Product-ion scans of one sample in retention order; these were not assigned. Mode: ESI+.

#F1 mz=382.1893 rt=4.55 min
83.0246 2
89.0617 6
111.0461 3
133.0848 2
153.0848 2
154.9714 2
173.0151 2
173.0796 2
181.1071 2
185.0250 2
186.0891 2
187.0292 2
189.0630 2
191.0457 2
201.1405 2
228.1101 2
230.1155 2
230.9304 2
252.1248 3
285.0674 2
285.1242 2
303.1001 2
318.0890 2
318.9363 2
324.0712 2
328.9981 2
330.9790 2
347.1881 2
351.0328 2
360.1488 2
362.4310 2
371.6962 2
379.1837 3
380.1825 2
380.6872 2
382.1889 100

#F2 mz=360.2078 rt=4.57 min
87.0469 18
89.0616 100
133.0856 70
144.0783 87
145.0180 38
153.0890 11
162.0901 11
166.0912 62
167.0933 13
174.0712 26
177.1105 53
187.0308 19
188.1046 34
195.9395 11
197.1105 13
218.1001 11
226.1043 13
232.1312 34
233.0689 32
240.1159 31
241.1333 14
254.1409 22
261.9597 13
277.0943 31
283.1850 11
287.1537 13
299.8831 14
301.0637 14
305.1555 13
321.0465 12
333.8875 15
336.0609 11
351.7051 17
354.1002 11

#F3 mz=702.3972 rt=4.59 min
86.0982 3
172.0371 4
177.1124 3
201.9881 4
250.8772 4
285.0759 3
300.9337 4
319.0876 4
320.8409 3
340.7848 3
363.0902 5
397.4337 4
399.1753 3
408.7369 4
422.6838 4
436.4402 7
441.0238 3
450.3495 4
454.5361 5
454.8172 3
482.2578 5
518.9814 3
523.1902 3
528.8831 4
543.9353 4
551.6403 4
554.2556 4
578.2288 5
595.0778 4
610.8960 4
627.0298 3
644.0004 16
645.0167 5
687.9757 5
699.3672 4
702.3925 100

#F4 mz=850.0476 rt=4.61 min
89.0619 6
134.9934 5
182.9701 7
225.0405 10
227.9227 8
274.9679 6
288.8476 8
322.9088 6
323.9030 6
329.9562 7
337.9564 7
354.4216 6
362.0553 9
376.8775 8
400.8702 8
472.4149 9
515.9653 7
543.7174 7
552.7834 8
568.8505 6
581.7559 6
588.2162 7
596.0844 6
622.0254 7
643.4215 7
647.6851 7
675.9669 12
676.0106 9
695.9669 15
697.3179 6
724.2677 8
804.3541 6
807.9955 100
809.0087 32
809.4421 8
850.0466 18

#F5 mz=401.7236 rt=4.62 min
89.0606 100
90.0648 15
115.9613 16
117.0423 10
133.0863 53
152.0616 10
189.0444 28
196.0922 11
202.9620 10
207.0525 11
208.1019 20
217.1092 22
219.1248 15
238.0988 10
251.0814 20
252.1282 36
261.1313 12
284.9322 13
287.0888 10
296.1582 17
303.1416 10
308.1939 10
318.6658 10
342.9981 10
347.1708 20
349.1771 13
375.1949 23
382.2262 26
382.7260 22
391.1925 26
393.2088 49
393.7099 28

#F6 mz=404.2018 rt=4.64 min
89.0612 8
123.0859 4
129.0514 4
133.0886 9
134.0898 3
149.0103 3
155.0740 3
161.0984 4
163.0270 3
167.0195 4
172.8480 3
177.1152 3
187.0974 3
198.1191 3
213.1072 3
217.1048 5
221.9383 3
232.1300 3
237.0147 3
240.9531 4
251.1990 4
299.7779 3
305.8524 4
344.9150 3
349.2186 4
351.9578 5
361.1386 4
361.9897 3
371.1958 4
377.0327 4
382.0059 4
393.2128 3
401.2031 11
401.6973 9
402.1966 12
404.2034 100

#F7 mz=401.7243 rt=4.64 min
87.0448 100
89.0627 62
99.0451 44
111.0499 67
116.0263 44
125.0609 64
127.0769 54
131.0009 52
133.0879 74
133.9706 64
182.0657 62
189.0213 42
195.9895 49
207.0569 44
210.9185 48
219.1271 55
230.1106 86
232.1319 44
233.0685 45
235.1225 54
254.1433 58
259.1865 51
267.0034 48
277.0953 56
282.0097 44
282.1224 51
305.1597 52
347.1754 52
349.1872 54
351.0511 44
355.1006 44
367.0094 68
378.1928 56
379.1791 56
399.1794 46
400.1772 46

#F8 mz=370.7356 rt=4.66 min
80.0555 17
87.0437 5
89.0619 79
107.0704 5
111.0459 9
124.0812 15
129.0545 20
133.0871 100
134.0900 8
135.1000 5
144.0792 28
147.0659 8
155.1010 30
157.0849 5
166.0925 30
167.0932 11
177.1139 51
188.1041 6
197.1193 10
199.1281 6
210.1166 11
219.1412 6
221.1369 23
252.9940 5
254.0126 5
255.0746 5
265.1661 7
309.1849 8
310.1715 5
318.1989 6
318.8737 5
348.9964 5
359.1215 6
360.1289 5
362.2209 13
366.8835 5

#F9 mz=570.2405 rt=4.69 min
113.0633 2
146.8647 2
164.9850 2
173.9561 2
174.0764 2
205.9789 4
218.9890 2
243.1150 2
248.0293 2
251.1954 2
294.0432 2
318.9363 2
336.9473 2
365.1701 2
371.1856 2
386.2088 2
423.1497 2
489.2265 2
498.1993 4
499.1971 3
508.2821 2
514.1951 3
516.2085 7
517.1172 2
517.2081 5
526.5074 10
527.0161 4
534.2255 7
535.2211 3
536.2267 2
552.2302 7
553.2314 7
555.2198 3
567.7430 2
568.2361 3
570.2393 100

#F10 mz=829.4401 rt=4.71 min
100.0482 2
110.0588 3
130.9994 2
178.1180 2
194.1287 3
224.9190 3
252.8292 2
341.1489 2
386.9106 2
397.8263 2
401.4699 2
468.0683 2
506.5271 3
516.2208 2
570.2513 3
572.2504 3
577.9404 2
581.4474 2
582.2432 2
592.3849 2
627.4578 2
628.8585 2
637.5294 3
641.3658 2
653.6281 2
666.5206 2
691.5610 2
727.9626 3
755.0004 2
775.1403 2
780.2724 2
808.4258 2
809.4777 2
825.5076 3
826.6221 2
829.4396 100

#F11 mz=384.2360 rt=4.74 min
80.0558 6
87.0443 3
89.0612 100
90.0640 7
101.0656 4
102.0698 10
111.0754 9
113.0620 3
124.0809 15
132.0027 3
133.0876 50
142.0952 4
146.0954 23
155.0992 20
169.8730 4
174.9802 3
177.1147 25
184.9557 3
193.0765 4
199.1312 14
204.9248 4
219.1249 3
221.1385 9
226.9444 3
265.1644 5
272.0974 5
277.1278 3
292.3425 4
309.1955 3
312.9483 4
321.0061 3
329.0231 4
332.2204 4
338.0810 4
348.2724 3
382.1953 4

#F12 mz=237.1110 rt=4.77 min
101.0624 4
123.0427 27
133.9693 6
138.1304 5
146.9737 3
148.9928 4
149.0675 3
150.9683 4
161.9790 5
164.9917 4
165.0177 4
165.0893 8
166.0533 4
175.0295 3
177.0129 15
177.9613 4
178.9943 2
179.0719 3
184.0513 3
184.9178 4
186.9456 4
191.9254 4
194.8812 5
194.9803 5
195.9099 4
195.9641 3
209.0278 4
211.0583 5
214.9565 3
217.0392 3
219.9556 4
220.8657 5
222.9831 4
237.1111 100

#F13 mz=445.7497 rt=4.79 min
84.0161 21
87.0461 26
89.0596 75
100.0472 34
129.0509 26
133.0893 49
144.0731 28
145.0163 28
209.0634 22
217.1104 23
230.1152 46
233.0718 26
243.1204 22
249.8652 21
252.1275 21
252.9291 23
275.9613 22
283.1729 24
296.1518 30
318.1718 28
321.1271 33
351.2014 30
364.9348 21
391.1956 33
393.2089 25
405.0680 21
411.1581 25
419.2300 21
423.2138 41
426.2502 34
437.2351 100
437.7256 49
443.1418 85
444.1448 34
444.1696 29
444.1986 24

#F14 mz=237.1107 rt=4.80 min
107.0486 9
109.0628 8
112.9934 12
123.0432 40
127.0801 9
131.0053 14
137.0587 7
153.0498 10
153.9423 11
155.9303 9
159.1156 14
164.9830 10
166.0558 6
168.9247 10
172.9448 14
177.1042 5
179.1032 6
180.9794 13
191.9393 10
193.1227 11
194.9951 10
195.0217 13
196.9182 11
201.1286 13
209.8673 10
213.9216 9
217.1560 8
226.8708 9
237.1114 100

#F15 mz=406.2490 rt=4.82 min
80.0553 24
89.0612 100
101.0765 4
102.0674 12
118.9854 5
124.0815 24
132.0730 4
133.0865 97
145.0172 3
146.0955 16
154.9548 4
155.0980 15
164.9841 7
166.0939 5
166.9798 4
168.1064 9
177.1130 44
179.1055 4
187.9991 6
190.9693 4
199.1296 15
204.9720 4
208.9594 6
221.1390 20
229.0860 5
265.1648 8
276.9644 4
281.9306 6
287.0106 3
309.1907 4
310.9710 4
336.0456 6
362.2215 4
368.9046 5
371.9983 4
382.8998 5

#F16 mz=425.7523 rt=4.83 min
80.0547 21
89.0620 59
99.9790 18
131.0701 19
133.0867 38
135.0797 21
144.0738 24
150.0291 19
153.0673 18
155.0991 24
166.0903 100
166.9833 27
175.0907 23
177.1131 46
183.0805 19
185.1007 24
188.1049 57
196.0853 19
199.1297 41
210.1154 54
218.1081 19
221.1451 60
222.1530 21
232.1276 18
233.0675 19
244.9541 26
254.1432 34
260.9643 19
265.1640 18
307.1675 23
350.9391 20
357.2459 20
386.1957 18
417.2356 75
417.4488 18
423.2218 34

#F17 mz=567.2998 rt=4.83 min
89.0607 10
133.0882 11
145.0184 2
163.9690 3
165.0448 2
173.0777 2
177.1167 3
178.9366 2
199.0950 4
207.0542 3
243.1253 4
261.1314 6
277.0960 2
293.0683 2
305.1670 4
349.1795 3
393.2074 5
394.1426 2
410.1864 2
481.2552 2
518.2325 2
534.2969 3
542.2806 3
542.7731 3
545.3067 2
553.2305 2
556.3047 13
556.8093 13
557.3081 3
564.2917 40
564.7941 29
565.2915 20
565.7922 8
567.2974 100

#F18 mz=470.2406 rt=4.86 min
87.0436 3
89.0612 4
93.0436 3
133.0854 5
177.1129 5
221.0061 3
230.1079 4
248.1105 2
251.1272 2
274.1487 3
280.0476 3
308.6772 2
340.1940 3
349.1830 3
373.1843 3
374.0519 2
385.7317 2
388.0818 2
391.1920 3
400.9187 3
419.2286 4
445.2232 6
447.0460 3
459.2502 11
459.7537 4
467.2343 11
467.7300 14
468.2282 3
470.2420 100

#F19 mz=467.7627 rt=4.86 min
89.0618 100
111.0462 23
133.0889 60
155.0708 26
155.0971 15
166.0670 17
173.0814 18
197.1122 16
208.1002 39
230.1045 28
239.1524 22
243.1518 16
252.1285 16
252.2592 16
253.1565 15
261.1345 27
283.1683 20
285.1649 15
291.0663 16
295.1530 15
299.0601 15
305.1567 16
307.1812 18
318.1642 30
319.1709 17
326.1027 18
395.0917 18
412.4287 16
423.7068 21
431.1621 20
431.6633 27
433.8009 21
437.2325 17
445.0848 16
459.2536 78
459.7648 15

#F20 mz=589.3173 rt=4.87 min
87.0455 3
89.0615 16
127.0374 3
133.0860 22
134.0917 2
173.0818 3
177.1152 8
195.1226 4
217.1122 4
221.1383 4
233.0721 6
243.1263 3
251.0804 2
261.1339 9
277.0996 4
287.1508 2
305.1621 4
331.1702 3
371.2252 2
375.2010 3
393.2143 7
419.2280 3
437.2334 6
459.2825 2
488.7704 2
545.3088 3
564.2935 4
578.3181 31
578.8234 14
579.3313 6
586.2260 2
586.3041 54
586.8034 31
587.3059 12
587.8101 4
589.3121 100

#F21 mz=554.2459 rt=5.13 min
85.0668 2
89.0613 5
126.0225 7
155.0870 2
173.1346 4
204.9723 3
209.1346 2
248.0258 2
266.0376 2
319.2495 2
337.2503 3
355.1992 2
355.2602 3
436.2550 2
447.1621 3
462.2680 8
464.2925 2
474.1931 2
480.2760 9
481.2341 2
481.2829 2
488.2094 2
498.2790 4
499.7461 3
500.2118 15
501.2169 5
506.2151 2
508.2535 3
509.2396 2
518.2259 25
519.2279 8
520.2289 2
536.2355 37
537.2348 14
538.2361 5
554.2471 100

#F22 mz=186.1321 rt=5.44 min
75.0262 6
79.0227 7
89.0417 10
95.0161 5
99.0626 3
105.9343 5
109.0635 11
109.1008 4
117.9342 5
123.1173 4
127.0941 19
128.1018 6
131.0065 6
139.9612 3
143.0935 3
143.9193 5
145.1051 30
145.9274 4
146.1081 14
161.0961 3
163.1150 100
164.1163 19
164.9811 6
165.1119 5
167.0828 5
174.9702 3
175.0025 3
181.1284 26
186.1319 22

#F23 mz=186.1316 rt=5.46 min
75.0273 8
83.0868 4
83.9316 3
90.0410 4
93.0378 7
96.0884 4
97.9698 4
99.0603 7
102.9486 4
109.0676 4
111.0794 3
117.0719 7
125.9610 4
127.0948 20
128.0989 3
143.9164 4
143.9385 3
144.9255 5
145.1062 28
145.9211 4
146.1031 6
146.9634 6
147.0855 4
161.9714 5
163.1154 100
163.9397 12
164.1154 10
165.1093 4
168.0690 4
174.9814 4
177.0323 3
178.0388 3
181.1270 44
181.9503 8
182.1363 5
186.1296 26

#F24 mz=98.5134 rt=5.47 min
81.9396 15
86.0082 30
87.0059 42
96.0094 100

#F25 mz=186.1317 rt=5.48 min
75.0279 11
89.0428 5
117.9344 4
127.0929 15
143.9222 7
143.9597 6
145.1064 31
146.1118 4
157.9917 4
163.1161 100
163.9413 7
164.1161 5
169.0898 5
180.0193 4
181.1254 22
181.9538 4
186.1317 14

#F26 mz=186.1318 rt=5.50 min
75.0291 6
77.0093 7
83.0857 7
89.0432 9
118.9457 3
127.0955 27
128.9319 3
128.9521 4
138.9341 3
144.0697 3
145.1064 36
153.0871 5
153.9570 10
163.1154 100
163.9352 7
164.0874 4
164.1176 9
167.1036 4
180.9596 5
181.1266 48
182.1287 6
186.1320 9

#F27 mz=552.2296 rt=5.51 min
158.0316 9
177.1202 3
187.1496 4
201.1623 5
202.1677 3
209.1353 3
278.2120 4
337.2470 7
338.2510 4
397.3183 3
426.2315 3
462.2616 3
464.2845 9
472.1884 4
478.2707 6
492.2745 7
493.2827 4
495.2776 28
496.2516 3
496.2888 4
498.2073 3
500.2169 10
502.1721 3
502.2255 5
510.2954 3
512.2917 4
513.2922 10
516.2043 11
517.2032 3
518.2078 10
530.2361 5
534.2192 14
535.2203 5
536.2353 11
546.1894 4
552.2318 100

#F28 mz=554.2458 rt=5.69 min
204.9713 1
205.9776 1
235.9896 1
248.0323 1
284.0500 1
390.2062 1
406.1335 1
446.1619 1
482.2051 1
498.1849 1
500.2129 10
501.2148 3
502.2168 1
516.1797 1
518.2243 10
519.2292 3
536.2356 9
537.2361 4
538.2409 1
554.2461 100

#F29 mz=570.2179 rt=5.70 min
197.1315 3
235.9700 2
253.1943 6
254.2052 2
354.0484 4
392.0716 2
404.0704 2
406.0862 2
408.0946 2
441.0991 2
474.1267 3
480.1367 3
494.1458 3
496.1588 8
497.1635 3
498.1722 7
500.1570 7
501.1633 3
514.1716 14
515.1951 11
516.1871 66
517.1899 25
518.1873 8
526.1769 3
533.1953 3
534.1971 36
535.2062 9
536.2026 4
538.3243 3
551.1927 4
552.2012 9
553.2123 8
554.2440 5
555.2490 4
568.2203 6
570.2174 100

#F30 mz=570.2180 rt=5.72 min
173.1315 3
197.9480 3
253.1962 7
282.0127 4
290.0149 3
337.2484 4
355.0454 3
406.0748 4
408.0990 7
422.1068 3
482.1416 3
495.1435 6
497.1588 3
498.1684 7
499.1467 4
512.1723 4
514.1734 15
515.1884 7
516.1859 100
517.1913 41
518.1854 15
532.1880 4
533.1802 5
534.1987 34
535.2005 13
538.3168 4
551.2006 9
552.2070 16
553.2057 13
554.2343 7
556.2396 4
568.2204 14
570.2163 95

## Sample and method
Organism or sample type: Mus musculus
MS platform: maXis 4G
Preparation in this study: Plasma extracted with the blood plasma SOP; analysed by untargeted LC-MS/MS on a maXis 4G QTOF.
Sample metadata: group: germ-free mouse
Study: Nobel twin study blood plasma
